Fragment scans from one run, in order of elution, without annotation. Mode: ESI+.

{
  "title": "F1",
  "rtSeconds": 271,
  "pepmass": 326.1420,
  "moz": [79.0638, 83.0883, 84.0540, 86.0645, 102.0595, 107.0858, 112.1105, 119.0631, 131.0912, 137.0443, 137.0663, 138.0554, 139.1272, 153.0643, 156.1404, 174.1365, 184.1433, 191.0643, 192.1418, 198.1061, 206.1150, 208.0782, 210.0596, 217.1387, 222.0972, 226.0820, 241.0853, 244.0668, 244.0957, 244.1087, 244.1397, 245.1051, 268.1387, 270.1199, 291.2167, 308.2216],
  "relInt": [59, 137, 93, 81, 48, 63, 121, 59, 77, 78, 110, 116, 50, 82, 63, 81, 48, 66, 69, 60, 95, 119, 59, 65, 51, 59, 57, 190, 999, 325, 77, 75, 63, 50, 56, 57]
}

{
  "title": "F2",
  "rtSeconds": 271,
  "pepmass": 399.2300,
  "moz": [87.0474, 89.0596, 105.0686, 112.1127, 112.1176, 127.0787, 129.0684, 133.0823, 134.1076, 143.1058, 143.1130, 149.0230, 152.0724, 152.1133, 161.0666, 164.0833, 172.0429, 187.1402, 202.1259, 207.1021, 209.1719, 217.0685, 219.1258, 223.1577, 225.1635, 229.0513, 255.1150, 261.1768, 280.1679, 315.1198, 318.1379, 341.1589, 381.1924, 381.2080, 382.1960, 399.2349],
  "relInt": [144, 167, 137, 130, 139, 143, 149, 128, 134, 161, 276, 131, 161, 140, 158, 134, 146, 119, 170, 149, 128, 128, 137, 122, 125, 131, 128, 145, 137, 128, 122, 999, 190, 187, 185, 387]
}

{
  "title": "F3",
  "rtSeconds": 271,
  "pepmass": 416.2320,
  "moz": [84.0829, 87.0463, 89.0590, 137.0993, 149.0176, 149.0261, 156.1020, 196.1310, 196.1401, 207.0585, 214.1487, 243.1625, 363.2980, 364.2878, 381.2230, 398.2664, 399.3129, 399.3316],
  "relInt": [41, 42, 46, 60, 91, 184, 999, 59, 70, 45, 75, 78, 43, 136, 42, 54, 50, 94]
}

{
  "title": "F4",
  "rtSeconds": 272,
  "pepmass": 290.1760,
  "moz": [131.0920, 174.0918, 190.1240, 191.1264, 191.1374, 207.9927, 208.1367, 209.0892, 209.1383, 272.2004],
  "relInt": [42, 54, 999, 97, 46, 43, 747, 58, 129, 44]
}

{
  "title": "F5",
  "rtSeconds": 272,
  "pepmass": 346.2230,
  "moz": [112.1149, 114.0908, 119.0806, 126.0577, 127.0422, 131.0844, 133.0979, 138.1037, 149.0201, 149.0315, 149.0980, 152.9925, 155.0561, 175.1339, 176.1237, 183.0781, 190.1336, 200.1147, 207.0786, 208.1357, 215.1320, 225.1592, 228.1434, 246.1472, 246.1611, 248.0267, 260.1253, 264.1227, 264.1671, 264.2017, 265.1245, 270.2122, 292.2330, 304.1755, 328.2031, 328.2255],
  "relInt": [628, 752, 380, 552, 447, 457, 342, 400, 712, 676, 390, 352, 438, 352, 875, 460, 438, 371, 466, 947, 647, 400, 619, 380, 428, 380, 342, 619, 856, 438, 616, 590, 932, 476, 342, 999]
}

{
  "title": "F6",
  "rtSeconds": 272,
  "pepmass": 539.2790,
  "moz": [105.0704, 113.1150, 125.0072, 141.1136, 182.1242, 185.1086, 189.0903, 204.0966, 214.1531, 219.1203, 239.1112, 240.0109, 240.1869, 260.0551, 267.0923, 272.1520, 286.1626, 309.1638, 311.1809, 321.1719, 332.1788, 338.1941, 348.1541, 376.2797, 381.2503, 385.6917, 393.2697, 420.1740, 440.0801, 440.2267, 450.1963, 467.3075, 479.1515, 503.3042, 522.2323, 539.2776],
  "relInt": [94, 90, 100, 155, 110, 113, 90, 90, 145, 303, 100, 90, 203, 100, 274, 159, 94, 126, 107, 255, 100, 100, 94, 136, 148, 94, 90, 100, 97, 94, 119, 94, 97, 103, 100, 999]
}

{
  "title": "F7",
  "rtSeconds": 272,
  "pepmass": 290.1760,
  "moz": [105.0729, 117.0786, 133.0880, 162.1283, 177.0112, 190.1234, 191.1332, 208.1066, 208.1357, 245.1405],
  "relInt": [45, 59, 46, 111, 42, 999, 120, 95, 896, 54]
}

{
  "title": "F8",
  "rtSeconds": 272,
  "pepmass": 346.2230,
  "moz": [79.0545, 82.0662, 91.0549, 97.0354, 112.1135, 115.0360, 121.0365, 126.0591, 127.0360, 129.0772, 130.0661, 134.0492, 162.0808, 162.1403, 172.1353, 173.0790, 182.1357, 190.1339, 203.1395, 206.0919, 223.1113, 229.0692, 261.1707, 263.1073, 264.1678, 265.1125, 266.1411, 267.1965, 270.1558, 292.2328, 293.2315, 299.1406, 300.0892, 302.0222, 310.2366, 328.2322],
  "relInt": [553, 272, 595, 363, 405, 305, 784, 487, 479, 413, 289, 314, 512, 454, 999, 272, 289, 289, 380, 289, 339, 405, 281, 322, 933, 495, 281, 339, 314, 363, 380, 388, 289, 322, 355, 281]
}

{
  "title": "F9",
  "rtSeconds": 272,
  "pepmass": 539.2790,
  "moz": [163.0555, 172.1451, 179.0834, 179.1147, 187.0640, 192.1698, 223.0563, 235.1405, 237.1028, 251.0470, 265.1262, 281.1408, 285.1726, 288.1932, 303.1541, 316.1808, 320.1536, 334.1628, 337.1946, 342.1815, 351.0979, 363.2241, 366.0635, 366.1357, 399.1631, 406.1842, 418.2000, 422.1681, 424.1461, 437.0968, 451.1979, 453.2768, 456.2995, 459.2926, 460.1925, 499.1640],
  "relInt": [456, 602, 735, 984, 588, 426, 823, 676, 470, 441, 529, 779, 426, 456, 441, 691, 441, 661, 793, 691, 779, 441, 426, 999, 764, 500, 529, 911, 691, 529, 602, 911, 529, 632, 470, 543]
}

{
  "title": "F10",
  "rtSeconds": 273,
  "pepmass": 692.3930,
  "moz": [87.0492, 89.0573, 89.0659, 99.0419, 133.0816, 133.0871, 155.0701, 155.0801, 159.1110, 177.1134, 195.1142, 199.0919, 199.1019, 243.1159, 261.1283, 283.1790, 305.1591, 362.2889, 375.1976, 381.2007, 393.2159, 394.2231, 401.1872, 410.1369, 437.2438, 457.1324, 490.2576, 597.3377, 631.3461, 632.3710, 657.2669, 675.3782, 675.3998, 676.3873, 684.3063, 692.3936],
  "relInt": [247, 352, 218, 211, 625, 995, 382, 802, 184, 698, 124, 262, 246, 174, 192, 339, 409, 138, 134, 181, 144, 309, 127, 151, 171, 144, 138, 124, 127, 201, 148, 905, 742, 999, 225, 406]
}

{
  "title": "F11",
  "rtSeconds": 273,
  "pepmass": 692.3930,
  "moz": [89.0596, 89.0660, 99.0417, 117.0901, 133.0857, 134.0887, 151.0918, 155.0592, 155.0653, 155.0758, 173.0823, 175.1000, 177.1102, 177.1205, 215.0881, 239.1525, 261.1346, 265.1607, 287.1479, 288.1551, 305.1686, 349.1880, 351.0758, 375.2114, 393.2077, 397.0325, 437.2434, 481.2804, 499.2743, 550.2245, 587.3292, 606.6165, 631.3497, 675.3770, 676.3876, 677.3900],
  "relInt": [297, 255, 167, 89, 999, 97, 82, 65, 212, 132, 108, 76, 254, 306, 76, 146, 97, 66, 94, 108, 311, 179, 72, 207, 71, 89, 118, 102, 77, 133, 87, 77, 166, 791, 458, 72]
}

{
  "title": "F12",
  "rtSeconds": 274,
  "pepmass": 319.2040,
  "moz": [67.0592, 79.0538, 91.0581, 100.0190, 100.1169, 109.0743, 109.0832, 112.1128, 115.0164, 121.0416, 123.0877, 137.0710, 139.0519, 147.1208, 157.1056, 169.1042, 172.1005, 205.1096, 208.0951, 213.1120, 213.1923, 219.1497, 220.1527, 221.1299, 228.1208, 230.2253, 232.1424, 237.1596, 238.1400, 248.0636, 256.1740, 260.0993, 274.2278, 302.1860, 302.2279, 319.2014],
  "relInt": [66, 48, 47, 48, 109, 96, 267, 341, 50, 67, 49, 890, 75, 129, 92, 75, 61, 60, 70, 68, 48, 999, 158, 457, 50, 53, 53, 134, 62, 87, 49, 74, 69, 66, 59, 140]
}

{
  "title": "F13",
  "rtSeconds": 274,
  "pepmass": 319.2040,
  "moz": [81.0625, 85.0703, 100.1150, 105.0717, 109.0726, 109.0802, 112.1106, 122.0623, 132.0975, 136.1243, 137.0646, 137.0727, 139.0490, 139.0566, 149.0253, 150.1120, 153.1121, 165.0058, 165.0195, 166.1238, 216.1078, 216.1845, 219.1476, 220.1501, 221.1251, 221.1320, 230.1223, 237.1627, 238.1186, 258.1262, 261.1234, 277.1086, 279.0865, 301.1442, 302.1765, 319.2060],
  "relInt": [83, 99, 130, 102, 145, 102, 417, 78, 143, 90, 295, 999, 79, 127, 102, 97, 141, 86, 99, 90, 122, 168, 614, 146, 148, 99, 295, 180, 106, 143, 95, 145, 79, 95, 85, 490]
}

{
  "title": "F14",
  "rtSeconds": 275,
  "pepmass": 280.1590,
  "moz": [122.0582, 136.0792, 178.1245, 179.1334, 202.0480, 204.1348, 220.1726, 234.1836, 234.1929, 235.1897, 262.1813, 263.1810, 263.1965],
  "relInt": [64, 56, 55, 107, 72, 43, 49, 261, 106, 44, 999, 113, 43]
}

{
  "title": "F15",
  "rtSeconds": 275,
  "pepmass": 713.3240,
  "moz": [147.0543, 242.1425, 399.1530, 419.1782, 424.2930, 505.3317, 517.9389, 521.2263, 522.1917, 533.2651, 557.1005, 631.7902, 695.2650, 696.3251, 704.2850, 706.2816],
  "relInt": [513, 652, 763, 500, 569, 555, 652, 555, 527, 999, 486, 749, 916, 777, 722, 569]
}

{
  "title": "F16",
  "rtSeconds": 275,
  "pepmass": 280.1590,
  "moz": [122.0590, 133.1027, 136.0751, 179.1305, 192.1422, 201.0513, 234.1873, 234.1966, 244.1664, 262.1810, 263.1815],
  "relInt": [61, 47, 50, 104, 47, 70, 420, 106, 53, 999, 56]
}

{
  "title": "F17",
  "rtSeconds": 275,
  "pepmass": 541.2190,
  "moz": [98.0962, 112.1106, 121.0771, 127.0720, 138.0554, 172.1398, 173.1400, 197.1333, 232.0855, 237.1574, 246.1461, 257.0776, 289.1865, 295.9677, 300.1867, 308.1693, 315.0207, 316.1675, 316.1879, 317.1092, 329.1598, 332.1644, 333.1747, 334.2260, 365.1344, 367.2611, 412.2654, 413.1403, 414.1063, 468.1534, 490.5143, 510.2204, 511.2385, 521.5350, 523.1616, 523.3153],
  "relInt": [128, 243, 94, 149, 155, 269, 117, 170, 105, 226, 114, 144, 158, 182, 97, 164, 94, 381, 255, 117, 454, 94, 123, 94, 999, 114, 105, 94, 120, 123, 146, 346, 167, 114, 114, 135]
}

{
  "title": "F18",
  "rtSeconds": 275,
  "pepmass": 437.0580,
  "moz": [100.1181, 132.1073, 142.1266, 149.0234, 153.0897, 157.0645, 160.9940, 173.0400, 177.0635, 183.0791, 204.9840, 207.0601, 207.0708, 210.1577, 239.9382, 267.9577, 268.1958, 278.0764, 281.0227, 290.2206, 291.2043, 304.1964, 309.0087, 309.2772, 312.1606, 315.1582, 352.1491, 355.1325, 356.1580, 357.1109, 361.1091, 375.2717, 379.1111, 419.1499, 419.2685, 420.1794],
  "relInt": [288, 402, 355, 570, 281, 302, 355, 416, 281, 288, 778, 611, 275, 476, 241, 288, 261, 322, 275, 999, 268, 295, 255, 255, 349, 556, 275, 536, 402, 275, 255, 335, 382, 268, 503, 322]
}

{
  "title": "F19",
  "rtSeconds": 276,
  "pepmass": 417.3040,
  "moz": [112.1061, 112.1138, 133.1081, 149.0218, 150.0309, 177.1053, 182.0755, 182.1197, 218.1127, 241.1946, 242.1788, 242.2027, 257.1908, 259.2002, 260.2068, 265.2098, 265.2206, 269.2155, 281.1680, 281.2228, 282.2024, 282.2186, 301.2615, 319.1548, 346.2715, 360.2393, 363.2972, 364.2962, 372.1924, 381.3132, 382.3208, 385.0914, 399.3116, 400.2665, 400.3281, 401.1798],
  "relInt": [156, 208, 173, 235, 169, 122, 125, 125, 117, 398, 999, 125, 166, 625, 142, 141, 113, 132, 186, 879, 222, 356, 169, 117, 213, 227, 147, 215, 132, 400, 432, 244, 161, 164, 120, 122]
}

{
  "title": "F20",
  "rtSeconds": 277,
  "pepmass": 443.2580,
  "moz": [72.0806, 89.0599, 89.0656, 99.0760, 99.0871, 103.0765, 107.0512, 107.0968, 121.0235, 126.0638, 133.0860, 139.1169, 143.1070, 149.0186, 151.0804, 160.9866, 161.9895, 162.0452, 163.0448, 176.1107, 192.1619, 210.0944, 215.0562, 229.0481, 229.0689, 235.0445, 235.0685, 283.1789, 289.2027, 318.1387, 343.1240, 345.1908, 399.1704, 426.2115, 426.2789, 443.2628],
  "relInt": [200, 525, 180, 161, 165, 165, 174, 222, 248, 191, 999, 174, 561, 339, 152, 265, 183, 183, 339, 283, 191, 174, 226, 326, 191, 257, 190, 255, 274, 200, 213, 174, 200, 213, 200, 771]
}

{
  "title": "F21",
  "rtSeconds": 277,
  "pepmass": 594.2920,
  "moz": [112.1145, 172.1298, 312.1100, 316.1787, 418.2801, 419.2837, 492.2137],
  "relInt": [42, 50, 70, 97, 999, 228, 159]
}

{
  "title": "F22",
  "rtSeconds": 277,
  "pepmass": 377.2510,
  "moz": [72.0852, 93.0700, 98.0613, 98.0984, 113.9768, 119.0863, 130.0774, 133.0649, 149.0605, 151.0732, 161.0601, 163.0770, 175.0791, 175.1270, 177.1035, 185.1402, 215.1080, 229.1245, 229.1685, 243.1782, 244.1633, 245.1937, 250.1943, 261.1866, 262.1493, 271.1727, 288.2032, 289.1772, 295.1032, 296.1222, 337.1382, 342.2439, 359.2684, 360.2511, 361.2530, 361.2675],
  "relInt": [460, 252, 283, 283, 283, 261, 248, 270, 354, 385, 393, 451, 999, 318, 252, 327, 340, 336, 433, 314, 345, 420, 287, 268, 252, 316, 314, 248, 371, 376, 265, 934, 355, 334, 540, 490]
}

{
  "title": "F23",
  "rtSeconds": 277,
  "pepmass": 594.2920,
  "moz": [112.1089, 187.0657, 207.1558, 263.0630, 312.1144, 312.1302, 316.1761, 414.2881, 418.2673, 418.2830, 419.2930, 438.5112, 456.8235, 474.1966, 492.2233, 513.7222, 519.1661, 558.2843, 594.2874],
  "relInt": [44, 62, 50, 42, 90, 46, 142, 42, 261, 999, 161, 68, 43, 61, 114, 70, 55, 47, 197]
}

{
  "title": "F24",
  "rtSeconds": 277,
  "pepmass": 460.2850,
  "moz": [81.0722, 89.0592, 99.0819, 118.0931, 133.0876, 138.0653, 143.1065, 149.0240, 151.0971, 159.0884, 163.1097, 171.0637, 174.1549, 179.0391, 187.1496, 193.0454, 214.0844, 215.0992, 216.1261, 228.1174, 229.0459, 229.0666, 229.0771, 234.1599, 239.1455, 254.0939, 269.1031, 285.7519, 301.1281, 301.1541, 339.0244, 372.1651, 372.1989, 379.1932, 419.2167, 442.2481],
  "relInt": [141, 342, 250, 155, 999, 135, 158, 128, 118, 141, 140, 125, 214, 460, 135, 237, 131, 125, 145, 181, 144, 321, 363, 187, 279, 155, 300, 141, 164, 128, 138, 181, 122, 164, 125, 167]
}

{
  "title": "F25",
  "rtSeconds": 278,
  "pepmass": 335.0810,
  "moz": [96.0455, 103.0574, 121.0687, 189.0545, 215.0547, 216.0567, 219.0969, 236.1600, 317.2332],
  "relInt": [41, 86, 61, 46, 999, 110, 120, 46, 41]
}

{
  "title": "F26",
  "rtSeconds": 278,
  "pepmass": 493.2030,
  "moz": [83.0840, 139.0415, 161.0373, 184.1442, 192.1648, 193.1656, 204.9780, 207.0648, 211.0659, 240.0939, 261.1411, 279.0926, 282.1433, 309.2091, 320.2263, 356.1796, 360.2217, 388.2040, 391.1995, 421.1763, 435.2191, 436.2102, 436.2339, 449.1964, 458.2007, 479.0897],
  "relInt": [132, 153, 93, 197, 101, 111, 93, 316, 192, 88, 155, 184, 114, 93, 127, 147, 88, 251, 241, 104, 999, 124, 127, 109, 179, 106]
}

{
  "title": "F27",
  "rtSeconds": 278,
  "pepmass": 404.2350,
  "moz": [72.0448, 98.0991, 112.1097, 134.1219, 141.1143, 145.0487, 149.0319, 172.1279, 172.1362, 187.0566, 192.0778, 196.1726, 199.0849, 207.0638, 215.1009, 216.0896, 222.1488, 225.1223, 231.0845, 242.0899, 246.0840, 250.1491, 276.0759, 281.1791, 289.2282, 299.1720, 304.2229, 305.1165, 306.1393, 316.1805, 322.2478, 329.1455, 340.1690, 347.2063, 361.1710, 364.2972],
  "relInt": [126, 136, 999, 116, 129, 330, 107, 263, 580, 116, 116, 107, 330, 311, 110, 155, 149, 103, 162, 107, 158, 168, 133, 175, 158, 107, 120, 139, 107, 230, 126, 120, 133, 378, 116, 120]
}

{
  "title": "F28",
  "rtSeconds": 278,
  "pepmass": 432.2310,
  "moz": [97.0285, 108.0453, 112.1144, 116.1056, 126.0549, 190.1270, 208.1349, 244.1557, 250.1486, 272.1772, 311.2406, 396.2388, 396.2678, 397.2468, 414.2542, 414.3036, 415.2449, 415.2593, 432.2285],
  "relInt": [43, 99, 125, 43, 280, 66, 347, 58, 43, 43, 50, 464, 87, 78, 999, 60, 103, 143, 376]
}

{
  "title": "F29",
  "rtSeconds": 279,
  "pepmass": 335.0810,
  "moz": [103.0557, 119.0137, 121.0681, 164.0847, 169.0785, 173.0286, 215.0527, 216.0704, 219.0971, 253.1528, 254.1244, 264.1237, 320.1012],
  "relInt": [96, 49, 58, 49, 53, 41, 999, 41, 125, 57, 54, 52, 63]
}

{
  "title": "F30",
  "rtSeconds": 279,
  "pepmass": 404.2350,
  "moz": [112.1193, 149.0199, 149.0286, 155.0676, 161.1084, 172.1296, 172.1380, 173.1456, 183.0922, 185.1267, 189.0562, 205.1319, 206.1586, 212.0666, 213.0684, 221.0962, 231.0796, 231.0950, 234.1510, 240.0674, 245.0194, 250.1799, 280.1486, 287.1518, 304.0568, 305.1978, 315.1223, 316.1891, 322.1644, 323.1928, 324.1992, 336.2318, 346.1682, 347.2041, 387.0589, 387.2318],
  "relInt": [663, 298, 338, 346, 653, 922, 441, 336, 480, 451, 480, 365, 576, 490, 317, 375, 605, 336, 298, 634, 576, 413, 634, 442, 480, 422, 461, 326, 720, 394, 317, 298, 307, 999, 500, 350]
}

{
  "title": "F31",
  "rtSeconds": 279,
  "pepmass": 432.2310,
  "moz": [86.1044, 110.0977, 112.1147, 116.0723, 123.0852, 126.0564, 137.9846, 144.0668, 169.9352, 190.1215, 198.1564, 207.0655, 208.1330, 208.1436, 209.1385, 239.0044, 244.1503, 244.1618, 251.1182, 258.1482, 268.1510, 295.1183, 296.1431, 300.1801, 312.1115, 321.1479, 340.0763, 396.2369, 396.2541, 397.2477, 414.2480, 414.2735, 415.2582],
  "relInt": [60, 48, 54, 42, 47, 208, 44, 42, 43, 49, 46, 41, 316, 77, 59, 49, 65, 65, 52, 57, 42, 53, 49, 44, 54, 50, 50, 486, 77, 64, 999, 67, 239]
}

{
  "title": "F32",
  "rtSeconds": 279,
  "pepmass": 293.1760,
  "moz": [67.0583, 69.0678, 81.0361, 91.0504, 91.0565, 95.0149, 95.0501, 95.0561, 95.0880, 99.0283, 105.0394, 107.0524, 107.0894, 115.0192, 115.0277, 119.0811, 121.0607, 123.0882, 124.0272, 133.0990, 137.0971, 145.0115, 145.0183, 149.0220, 149.0309, 149.1060, 160.0079, 161.1244, 182.0724, 195.1033, 203.0500, 203.0589, 208.1158, 221.0409, 279.1564, 279.1694],
  "relInt": [117, 138, 122, 115, 288, 220, 147, 162, 167, 329, 107, 297, 183, 450, 146, 124, 122, 136, 142, 154, 140, 550, 428, 409, 380, 124, 999, 128, 167, 111, 311, 265, 712, 142, 179, 380]
}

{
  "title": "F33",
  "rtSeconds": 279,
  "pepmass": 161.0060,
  "moz": [79.0554, 91.0553, 115.0549, 116.0601, 143.0507],
  "relInt": [65, 174, 999, 81, 174]
}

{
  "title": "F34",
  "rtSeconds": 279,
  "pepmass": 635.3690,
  "moz": [87.0433, 87.0489, 89.0603, 133.0867, 134.0854, 177.1139, 177.1232, 219.1302],
  "relInt": [74, 40, 455, 999, 63, 82, 54, 43]
}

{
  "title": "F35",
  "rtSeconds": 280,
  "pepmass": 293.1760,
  "moz": [69.0718, 83.0867, 91.0559, 91.0630, 93.0689, 99.0342, 103.0625, 105.0692, 107.0577, 107.0830, 107.0895, 115.0240, 117.0788, 119.0821, 119.0882, 124.0255, 131.0906, 133.1049, 145.0108, 145.0181, 145.1048, 146.0135, 147.1232, 149.0265, 160.0055, 175.0821, 176.0789, 177.1295, 179.1375, 187.1075, 203.0558, 203.0639, 204.0662, 208.1140, 229.0646, 279.1672],
  "relInt": [174, 108, 285, 135, 277, 241, 113, 154, 163, 156, 259, 750, 122, 115, 109, 144, 141, 154, 420, 381, 147, 214, 127, 558, 447, 123, 117, 125, 127, 109, 707, 248, 154, 999, 113, 187]
}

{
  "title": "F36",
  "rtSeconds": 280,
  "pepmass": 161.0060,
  "moz": [89.0399, 91.0554, 103.0550, 105.0698, 115.0553, 116.0572, 117.0698, 120.0953, 133.1021, 143.0519, 146.0892],
  "relInt": [201, 138, 63, 180, 999, 104, 92, 50, 59, 106, 48]
}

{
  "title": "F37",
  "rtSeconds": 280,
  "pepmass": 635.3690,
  "moz": [87.0443, 89.0602, 133.0868, 177.1138, 433.8050],
  "relInt": [40, 620, 999, 317, 46]
}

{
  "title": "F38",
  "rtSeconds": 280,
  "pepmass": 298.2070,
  "moz": [83.0857, 91.0578, 112.1118, 113.1133, 113.1208, 174.0753, 180.1448, 198.1475, 199.1617, 210.1211, 216.1112, 235.1986, 252.0673],
  "relInt": [165, 83, 999, 65, 81, 45, 70, 120, 48, 43, 49, 43, 53]
}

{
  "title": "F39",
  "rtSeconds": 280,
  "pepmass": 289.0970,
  "moz": [81.0771, 83.0654, 83.0730, 83.0863, 105.0344, 105.0706, 109.0176, 114.0577, 128.0633, 131.0640, 132.0102, 133.0733, 155.0312, 156.0326, 162.0802, 163.0877, 173.0450, 176.9902, 177.1355, 180.0679, 184.0950, 189.0468, 189.0565, 189.1003, 192.1669, 207.0576, 213.0678, 215.0302, 228.1420, 231.0810, 231.0923, 232.0831, 232.0914, 242.1451, 272.1820, 278.2169],
  "relInt": [122, 209, 398, 188, 201, 111, 103, 84, 100, 122, 84, 184, 999, 189, 95, 89, 356, 97, 111, 84, 92, 965, 236, 200, 120, 973, 131, 95, 106, 447, 270, 189, 162, 111, 100, 84]
}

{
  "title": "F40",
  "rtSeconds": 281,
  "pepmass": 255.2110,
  "moz": [55.0547, 81.0307, 83.0875, 84.0910, 91.0578, 95.0877, 96.0894, 100.1109, 100.1192, 105.0353, 114.0957, 114.1250, 115.1312, 121.1049, 128.0573, 138.1272, 139.0767, 139.1107, 139.1242, 143.0891, 145.1090, 147.0905, 155.1568, 156.0569, 156.1408, 156.1501, 180.1010, 183.0581, 183.0912, 194.0920, 198.0531, 201.1304, 210.0078, 212.1186, 213.0485, 240.1195],
  "relInt": [241, 95, 270, 73, 122, 204, 76, 908, 689, 88, 134, 104, 73, 82, 76, 268, 101, 110, 85, 125, 85, 268, 88, 95, 999, 204, 76, 213, 79, 82, 82, 79, 137, 79, 101, 88]
}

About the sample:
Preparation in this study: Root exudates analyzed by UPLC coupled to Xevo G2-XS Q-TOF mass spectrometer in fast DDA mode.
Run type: pooled QC
Data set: CoverCrop RootExudates LCMS/MS DDA
